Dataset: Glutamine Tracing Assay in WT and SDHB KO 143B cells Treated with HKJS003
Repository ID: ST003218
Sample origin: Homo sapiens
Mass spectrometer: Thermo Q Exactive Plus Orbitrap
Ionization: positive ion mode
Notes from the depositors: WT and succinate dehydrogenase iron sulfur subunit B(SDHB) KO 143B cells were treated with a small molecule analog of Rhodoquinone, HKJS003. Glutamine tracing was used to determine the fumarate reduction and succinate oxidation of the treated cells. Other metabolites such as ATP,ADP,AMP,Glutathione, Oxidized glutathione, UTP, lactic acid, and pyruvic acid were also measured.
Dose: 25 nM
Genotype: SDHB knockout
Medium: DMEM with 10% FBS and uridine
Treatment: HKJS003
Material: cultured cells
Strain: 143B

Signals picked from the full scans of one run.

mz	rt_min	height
282.120	10.30	3.6e4
220.133	10.30	3.1e4
288.134	10.33	3.8e5
289.131	10.33	2.2e5
283.117	10.33	1.4e5
298.097	10.33	9.8e4
284.114	10.33	7.8e4
286.127	10.33	6.9e4
287.124	10.33	4.2e4
344.228	10.33	3.6e4
152.068	10.33	2.8e4
130.123	10.35	4.8e4
220.170	10.35	3.9e4
708.512	10.35	3.4e4
230.964	10.35	3.1e4
131.156	10.35	3.0e4
198.017	10.35	2.9e4
313.176	10.35	2.7e4
405.023	10.37	7.2e4
139.098	10.37	4.3e4
172.146	10.37	3.3e4
163.098	10.37	3.2e4
122.060	10.37	2.9e4
158.922	10.40	4.9e4
322.874	10.40	4.7e4
243.074	10.40	4.1e4
278.881	10.40	4.0e4
358.876	10.40	3.2e4
291.082	10.42	7.2e4
116.053	10.42	4.4e4
240.925	10.42	4.2e4
326.014	10.42	3.3e4
176.069	10.42	2.3e4
330.073	10.45	1.4e5
335.090	10.45	1.0e5
336.140	10.45	9.7e4
237.955	10.45	6.3e4
313.064	10.45	6.3e4
290.146	10.45	5.9e4
91.055	10.45	5.6e4
380.858	10.45	5.0e4
134.045	10.45	4.8e4
201.973	10.45	4.6e4
117.139	10.45	4.1e4
147.078	10.45	3.9e4
337.144	10.45	3.8e4
262.140	10.45	3.4e4
263.088	10.45	2.7e4
262.907	10.47	1.6e5
160.133	10.47	4.1e4
240.143	10.47	3.0e4
357.934	10.47	2.7e4
121.102	10.47	2.4e4
340.884	10.50	3.8e4
242.907	10.50	3.5e4
379.916	10.50	3.4e4
358.234	10.50	3.3e4
382.866	10.50	3.3e4
107.079	10.50	3.2e4
216.160	10.50	3.1e4
205.086	10.50	3.0e4
230.175	10.50	3.0e4
316.101	10.50	2.2e4
651.146	10.52	4.0e4
208.133	10.52	3.1e4
155.107	10.52	2.6e4
183.975	10.54	1.2e5
236.957	10.54	4.7e4
204.147	10.54	2.9e4
645.132	10.54	2.8e4
393.206	10.54	2.6e4
182.118	10.54	2.4e4
484.277	10.57	1.4e5
188.176	10.57	1.0e5
300.892	10.57	9.7e4
340.081	10.57	5.3e4
650.148	10.57	4.2e4
313.321	10.57	3.1e4
656.162	10.57	3.0e4
236.899	10.57	2.4e4
156.991	10.59	1.9e5
164.930	10.59	1.7e5
220.926	10.59	1.3e5
128.954	10.59	1.1e5
128.082	10.59	3.6e4
218.984	10.59	3.4e4
285.200	10.59	3.1e4
237.185	10.59	3.0e4
183.102	10.59	2.7e4
203.007	10.62	1.4e5
168.102	10.62	3.1e4
238.038	10.64	1.1e5
158.986	10.64	8.0e4
399.034	10.64	3.9e4
114.055	10.64	3.8e4
139.988	10.64	3.8e4
232.170	10.64	3.8e4
185.117	10.64	3.5e4
133.086	10.64	3.1e4
96.081	10.67	3.9e5
138.103	10.67	3.3e4
210.113	10.67	3.1e4
163.076	10.67	3.0e4
238.228	10.67	2.9e4
289.274	10.69	3.4e4
161.096	10.69	2.8e4
91.055	10.71	6.8e4
158.081	10.71	3.7e4
250.051	10.71	3.5e4
89.073	10.71	3.2e4
142.142	10.71	3.0e4
74.096	10.74	3.4e5
205.155	10.74	1.4e5
635.142	10.74	1.0e5
259.093	10.74	6.9e4
310.091	10.74	6.7e4
283.117	10.74	4.7e4
184.133	10.74	3.4e4
536.374	10.74	3.3e4
167.118	10.74	3.1e4
146.165	10.76	2.8e5
277.103	10.76	1.9e5
681.108	10.76	1.1e5
646.173	10.76	1.0e5
662.143	10.76	4.2e4
97.040	10.76	3.3e4
686.202	10.76	2.9e4
201.160	10.76	2.8e4
640.159	10.79	1.8e5
641.156	10.79	1.8e5
674.097	10.79	1.3e5
262.051	10.79	1.3e5
645.176	10.79	7.5e4
309.592	10.79	6.9e4
679.111	10.79	6.4e4
288.134	10.79	6.0e4
287.137	10.79	4.4e4
130.164	10.79	3.5e4
639.150	10.79	3.5e4
484.117	10.79	2.3e4
622.185	10.81	2.5e5
617.169	10.81	2.5e5
675.094	10.81	2.1e5
676.092	10.81	1.9e5
680.111	10.81	1.0e5
670.078	10.81	9.8e4
669.079	10.81	9.3e4
644.167	10.81	4.4e4
107.071	10.81	3.3e4
149.060	10.81	2.7e4
263.087	10.84	2.8e5
616.171	10.84	1.9e5
671.075	10.84	8.7e4
673.089	10.84	4.8e4
312.598	10.84	3.8e4
91.071	10.84	3.4e4
188.129	10.84	3.1e4
200.128	10.84	2.6e4
140.011	10.84	2.6e4
123.117	10.84	2.6e4
245.077	10.86	1.1e5
269.101	10.86	3.7e4
420.332	10.86	2.7e4
307.083	10.86	2.7e4
300.202	10.86	2.6e4
206.152	10.88	2.5e5
254.082	10.88	7.8e4
253.085	10.88	6.8e4
74.101	10.88	4.8e4
285.069	10.88	3.4e4
174.113	10.88	2.9e4
212.105	10.88	2.8e4
182.118	10.88	2.7e4
250.069	10.91	5.9e4
277.032	10.91	5.3e4
183.965	10.91	5.1e4
268.104	10.91	4.1e4
257.153	10.91	4.1e4
322.090	10.91	3.4e4
172.146	10.91	2.8e4
271.054	10.93	1.5e5
259.021	10.93	1.2e5
299.014	10.93	7.4e4
552.017	10.93	6.2e4
166.015	10.93	5.6e4
164.921	10.93	4.9e4
212.085	10.93	3.6e4
341.060	10.93	3.5e4
155.107	10.93	3.1e4
244.191	10.93	3.0e4
107.086	10.93	2.9e4
135.081	10.93	2.7e4
160.133	10.93	2.4e4
530.034	10.96	2.3e5
547.972	10.96	1.5e5
142.939	10.96	1.2e5
528.941	10.96	9.8e4
523.972	10.96	5.4e4
506.945	10.96	4.5e4
313.176	10.96	3.9e4
